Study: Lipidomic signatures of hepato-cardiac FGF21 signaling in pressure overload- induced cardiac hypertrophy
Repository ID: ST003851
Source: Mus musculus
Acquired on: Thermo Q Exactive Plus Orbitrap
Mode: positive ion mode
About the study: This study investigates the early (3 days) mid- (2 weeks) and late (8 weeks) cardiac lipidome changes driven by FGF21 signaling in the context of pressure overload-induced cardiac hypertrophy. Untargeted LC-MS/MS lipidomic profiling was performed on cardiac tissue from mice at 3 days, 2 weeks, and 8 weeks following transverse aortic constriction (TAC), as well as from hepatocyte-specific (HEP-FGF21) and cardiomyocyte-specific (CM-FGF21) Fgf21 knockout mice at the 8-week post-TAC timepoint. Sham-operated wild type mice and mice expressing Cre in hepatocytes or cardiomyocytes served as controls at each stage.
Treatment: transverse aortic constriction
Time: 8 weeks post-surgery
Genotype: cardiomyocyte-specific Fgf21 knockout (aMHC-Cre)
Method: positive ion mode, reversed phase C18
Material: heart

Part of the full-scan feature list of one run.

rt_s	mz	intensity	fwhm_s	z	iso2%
497	1062.7596	4.8e5	12	-	-
497	982.7018	4.1e5	8	-	-
497	166.0629	3.4e5	10	-	-
499	354.2791	7.1e5	8	-	-
499	868.6539	4.8e5	12	-	-
499	1031.7546	4.3e5	12	-	-
501	814.5352	7.5e5	24	-	-
501	771.6115	3.9e5	8	-	-
501	920.6853	3.0e5	10	-	-
505	759.5749	3.7e5	16	-	-
507	776.5615	8.4e5	10	-	-
507	738.5451	6.7e5	10	-	-
507	152.1435	6.0e5	27	-	-
507	162.1121	4.9e5	10	-	-
507	300.2069	4.6e5	41	-	-
509	832.5843	9.3e5	13	-	-
509	320.2334	4.8e5	10	-	-
509	238.1074	4.7e5	15	-	-
509	250.1551	4.7e5	19	-	-
509	213.1680	4.6e5	17	-	-
511	173.1287	6.4e5	58	-	-
511	230.1501	6.0e5	39	-	-
511	261.2155	5.8e5	19	-	-
511	185.2014	5.3e5	25	-	-
511	220.1334	5.3e5	56	-	-
511	180.1133	4.8e5	19	-	-
511	291.2543	4.5e5	21	-	-
511	304.2383	4.4e5	19	-	-
511	321.2537	4.3e5	13	-	-
511	171.1129	4.2e5	37	-	-
511	304.2019	4.0e5	15	-	-
511	294.1812	4.0e5	19	-	-
511	322.2125	4.0e5	19	-	-
513	194.1371	5.8e5	52	-	-
513	228.1787	5.4e5	46	-	-
513	304.2998	5.1e5	21	-	-
513	309.2284	4.8e5	19	-	-
513	285.3344	4.7e5	29	-	-
513	291.2067	4.3e5	15	-	-
513	183.1574	4.1e5	15	-	-
513	661.4941	3.8e5	17	-	-
514	749.5899	7.1e5	11	-	-
516	243.1858	5.1e5	27	-	-
516	1038.7602	4.9e5	8	-	-
518	208.1527	4.5e5	17	-	-
520	185.0768	8.3e5	8	-	-
520	824.5590	6.2e5	12	-	-
520	1007.7556	6.2e5	10	-	-
520	1013.7657	5.4e5	8	-	-
520	208.1698	5.1e5	21	-	-
522	638.6095	7.9e5	61	-	-
522	222.1680	6.2e5	15	-	-
522	369.4285	5.6e5	62	-	-
528	906.6381	1.2e6	10	-	-
528	846.5802	1.1e6	8	-	-
528	327.0780	1.1e6	8	-	-
528	881.6345	9.8e5	8	-	-
530	252.1817	5.6e5	23	-	-
532	983.8766	7.0e5	53	-	-
532	261.2425	4.7e5	15	-	-
533	341.3051	1.1e6	7	-	-
533	186.1279	4.5e5	9	-	-
535	771.6383	7.6e5	8	-	-
537	253.2274	5.6e5	36	-	-
537	256.1909	4.2e5	13	-	-
539	909.6708	1.1e6	10	1	-
541	320.2333	5.8e5	34	-	-
541	275.1867	4.9e5	17	-	-
541	253.2104	4.6e5	19	-	-
543	243.1858	4.8e5	23	-	-
545	209.1844	5.2e5	44	-	-
545	213.1680	4.6e5	23	-	-
545	321.2537	4.5e5	19	-	-
547	796.6232	8.9e5	15	-	-
547	266.1387	5.9e5	53	-	-
547	173.1076	5.2e5	127	-	-
547	183.1214	4.6e5	9	-	-
547	200.1839	4.4e5	17	-	-
549	157.1700	6.3e5	57	-	-
549	162.1124	5.7e5	7	-	-
549	208.1699	5.2e5	17	-	-
549	282.2177	5.1e5	23	-	-
550	825.6212	8.3e5	15	-	-
550	322.2126	6.0e5	25	-	-
550	269.1762	5.9e5	246	-	-
550	253.2386	5.3e5	73	-	-
550	223.1554	5.1e5	11	-	-
550	880.6215	4.6e5	19	-	-
550	396.3324	4.6e5	21	-	-
552	766.5372	9.9e5	8	-	-
552	161.1156	5.6e5	17	-	-
552	209.1762	5.1e5	25	-	-
552	293.2448	5.0e5	13	-	-
554	792.5703	5.2e5	9	-	-
556	800.7248	6.0e5	17	-	-
558	770.5730	1.0e6	11	-	-
560	526.2938	1.0e6	8	-	-
560	816.7206	1.0e6	26	-	-
560	508.2830	9.7e5	9	-	-
562	304.2020	4.7e5	11	-	-
